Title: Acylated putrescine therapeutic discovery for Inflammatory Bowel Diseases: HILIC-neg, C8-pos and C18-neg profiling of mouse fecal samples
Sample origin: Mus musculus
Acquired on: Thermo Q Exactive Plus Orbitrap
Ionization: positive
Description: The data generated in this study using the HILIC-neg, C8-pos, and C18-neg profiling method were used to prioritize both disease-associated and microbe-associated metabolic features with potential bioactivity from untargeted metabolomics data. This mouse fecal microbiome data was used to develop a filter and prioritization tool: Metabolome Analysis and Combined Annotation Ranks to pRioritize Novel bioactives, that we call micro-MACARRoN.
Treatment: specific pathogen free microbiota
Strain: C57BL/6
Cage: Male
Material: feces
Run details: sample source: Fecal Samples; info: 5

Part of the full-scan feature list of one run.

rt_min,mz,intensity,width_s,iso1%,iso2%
4.38,498.327,3.2e5,10,-,-
4.38,461.362,2.8e5,8,-,-
4.38,624.913,2.6e5,5,-,-
4.40,497.324,8.0e5,12,-,-
4.40,498.345,3.6e5,5,63,-
4.41,451.389,4.8e5,3,30,-
4.42,297.082,3.6e5,7,-,-
4.42,285.242,7.0e5,8,19,-
4.43,453.298,8.0e5,6,40,-
4.43,328.321,3.3e5,7,-,-
4.43,328.267,7.8e5,13,29,-
4.43,457.331,7.3e5,6,26,-
4.43,413.305,5.6e5,3,33,-
4.43,346.278,5.4e5,12,-,-
4.43,439.321,4.8e5,6,-,-
4.43,692.582,3.2e5,3,53,-
4.43,559.255,3.0e5,7,35,-
4.43,475.341,3.0e5,6,-,-
4.43,518.324,1.3e6,3,31,9
4.43,299.222,5.6e5,8,-,-
4.43,321.257,3.2e5,3,29,-
4.43,545.240,3.1e5,4,-,-
4.44,370.332,1.1e6,5,23,-
4.44,451.353,9.6e5,3,26,-
4.44,393.300,6.7e5,2,32,-
4.44,829.556,5.9e5,2,64,17
4.44,483.270,5.7e5,6,-,-
4.44,431.257,5.1e5,3,34,-
4.44,623.408,5.1e5,3,37,-
4.44,823.541,4.7e5,2,48,-
4.44,448.342,3.9e5,4,30,-
4.44,339.289,3.5e5,3,-,-
4.44,308.295,3.3e5,5,-,-
4.44,645.447,3.0e5,5,-,-
4.44,477.252,2.9e5,7,-,-
4.44,261.221,2.9e5,3,-,-
4.44,437.264,2.9e5,4,34,-
4.44,343.227,2.8e5,4,-,-
4.44,392.314,9.4e5,18,20,-
4.44,711.517,6.5e5,3,45,-
4.44,500.259,4.0e5,3,32,-
4.44,767.582,3.2e5,2,54,-
4.45,272.258,1.0e6,6,18,-
4.45,491.268,4.5e5,4,-,-
4.45,243.210,3.5e5,3,-,-
4.45,311.258,6.7e5,4,25,-
4.45,328.284,6.7e5,5,-,-
4.45,346.332,6.5e5,6,24,-
4.45,623.435,6.4e5,5,68,-
4.45,691.551,6.1e5,3,46,-
4.45,788.602,4.5e5,2,-,-
4.45,314.269,4.0e5,5,-,-
4.45,581.238,4.0e5,5,42,-
4.45,261.242,3.1e5,6,-,-
4.46,713.532,7.6e5,3,48,13
4.46,631.921,4.6e5,5,82,-
4.46,558.399,3.7e5,6,55,-
4.46,645.949,3.1e5,3,-,-
4.46,404.337,3.1e5,7,-,-
4.47,330.300,5.7e5,10,-,-
4.47,583.255,5.1e5,4,41,-
4.47,389.112,3.7e5,6,-,-
4.47,389.268,2.9e5,4,33,-
4.47,513.369,1.5e6,5,-,-
4.47,557.395,1.5e6,6,61,-
4.47,245.226,4.0e5,5,-,-
4.47,534.323,2.5e5,3,-,-
4.47,579.408,1.5e6,5,57,-
4.47,601.422,1.2e6,5,64,-
4.47,460.829,2.8e5,6,-,-
4.47,448.363,2.8e5,3,27,-
4.48,316.285,1.1e6,5,19,-
4.48,466.335,2.7e5,4,-,-
4.49,920.652,3.0e5,5,-,-
4.49,344.352,1.2e6,9,-,-
4.49,491.356,1.1e6,6,51,-
4.49,678.479,1.1e6,9,34,9
4.49,434.363,5.1e5,4,26,-
4.49,722.505,5.1e5,9,55,-
4.49,529.458,4.3e5,4,37,-
4.50,513.871,8.5e5,5,42,-
4.50,284.295,7.4e5,4,17,-
4.50,294.240,3.3e5,5,-,-
4.50,654.436,3.2e5,5,51,-
4.51,653.934,4.4e5,4,-,-
4.52,228.232,1.5e6,7,17,-
4.52,494.324,6.6e5,5,25,-
4.52,429.298,5.6e5,5,-,-
4.52,409.331,4.5e5,5,-,-
4.52,473.324,4.0e5,7,25,-
4.52,441.373,1.1e6,3,32,-
4.52,481.365,6.3e5,3,34,-
4.52,331.224,5.9e5,6,24,-
4.52,441.321,5.9e5,6,32,-
4.52,227.128,4.3e5,6,21,-
4.52,450.358,4.0e5,6,-,-
4.52,419.277,3.8e5,6,36,-
4.52,592.433,3.2e5,8,-,-
4.52,499.377,2.8e5,3,33,-
4.53,409.271,6.2e5,4,29,-
4.53,371.163,4.2e5,6,27,-
4.53,387.289,3.4e5,5,-,-
4.53,423.362,4.0e5,4,-,-
4.53,463.303,3.1e5,6,23,-
4.53,432.316,2.9e5,6,-,-
4.54,349.181,5.8e5,6,20,-
4.54,394.329,1.5e6,4,26,-
4.55,431.313,9.8e5,6,-,-
4.55,449.154,6.3e5,10,-,-
4.55,237.164,4.3e5,5,22,-
4.55,549.380,2.6e5,4,62,-
4.55,527.367,3.7e5,6,62,-
4.56,440.278,6.6e5,5,22,-
4.56,390.298,6.2e5,7,21,-
4.56,368.316,6.8e5,8,-,-
4.57,400.342,6.8e5,4,28,-
4.57,465.298,4.4e5,10,-,-
4.57,766.531,2.6e5,10,50,-
4.58,422.324,2.9e5,9,29,-
4.58,322.274,3.8e5,5,26,-
4.58,363.289,3.5e5,8,29,-
4.58,385.271,2.9e5,8,34,-
4.58,326.305,2.6e5,8,-,-
4.59,296.220,8.2e5,28,-,-
4.59,309.240,3.5e5,7,-,-
4.59,710.443,2.7e5,3,51,-
4.60,497.360,1.6e6,3,-,-
4.60,401.269,5.0e5,7,29,-
4.60,660.942,4.9e5,5,72,-
4.60,498.364,1.4e6,7,-,-
4.60,482.324,7.4e5,3,29,-
4.60,344.316,6.1e5,7,23,-
4.60,674.468,3.3e5,4,56,-
4.60,492.405,2.9e5,4,32,-
4.62,652.455,5.4e5,6,80,-
4.63,251.047,1.5e6,5,10,-
4.63,586.918,9.7e5,5,-,-
4.63,565.406,4.0e5,4,-,-
4.63,608.429,1.4e6,6,59,-
4.64,630.442,1.1e6,5,60,-
4.64,683.456,4.5e5,4,-,-
4.64,609.433,4.0e5,4,-,-
4.64,498.865,7.1e5,7,39,-
4.64,346.331,3.3e5,3,25,-
4.65,295.227,4.9e5,4,-,-
4.65,455.313,3.6e5,4,35,-
4.65,542.390,1.5e6,6,59,-
4.65,379.284,6.5e5,4,28,-
4.66,520.376,1.0e6,5,17,-
4.66,269.247,5.2e5,9,20,-
4.66,401.247,3.7e5,5,-,-
4.66,682.954,5.4e5,5,31,-
4.66,476.373,4.3e5,5,33,-
4.66,392.228,2.7e5,3,-,-
4.67,401.221,3.1e5,3,-,-
4.67,410.306,3.1e5,3,-,-
4.67,443.316,2.8e5,3,-,-
4.67,466.303,2.5e5,12,-,-
4.67,314.269,2.5e5,5,-,-
4.67,346.276,1.5e6,4,21,-
4.67,462.358,1.2e6,3,34,-
4.67,384.311,1.1e6,8,26,-
4.67,229.216,9.4e5,3,20,-
4.67,630.511,8.5e5,2,53,-
4.67,391.224,7.9e5,5,-,-
4.67,396.291,5.8e5,4,-,-
4.67,520.879,5.5e5,6,-,-
4.67,680.527,4.0e5,2,43,-
4.67,445.331,3.6e5,4,-,-
4.67,329.249,3.3e5,4,-,-
4.68,635.467,1.2e6,2,36,-
4.68,351.231,8.2e5,5,20,-
4.68,685.482,6.6e5,3,43,12
4.68,387.205,5.7e5,3,19,-
4.68,671.537,5.0e5,3,38,-
4.68,452.284,4.2e5,3,21,-
4.68,345.280,4.2e5,4,-,-
4.68,653.478,3.2e5,3,35,-
4.68,455.193,2.9e5,5,-,-
4.68,360.291,1.2e6,4,20,-
4.68,393.222,4.1e5,4,-,-
4.68,359.295,4.0e5,4,-,-
4.68,243.210,3.3e5,4,-,-
4.68,243.232,3.2e5,3,-,-
4.68,634.473,2.8e5,3,-,-
4.69,578.400,3.7e5,6,66,-
4.69,457.239,2.5e5,4,26,-
4.69,365.246,2.7e5,5,-,-
4.70,625.502,2.7e5,3,41,-
4.70,318.300,1.1e6,4,24,-
4.70,247.242,4.7e5,4,25,-
4.70,328.321,4.7e5,5,27,-
4.70,384.260,3.7e5,6,-,-
4.70,255.232,3.6e5,6,-,-
4.71,237.221,2.8e5,9,-,-
4.71,332.316,4.4e5,5,23,-
4.71,556.387,4.1e5,6,64,-
4.71,379.238,4.1e5,5,-,-
4.71,350.303,3.4e5,5,-,-
4.73,666.449,2.5e5,4,97,-
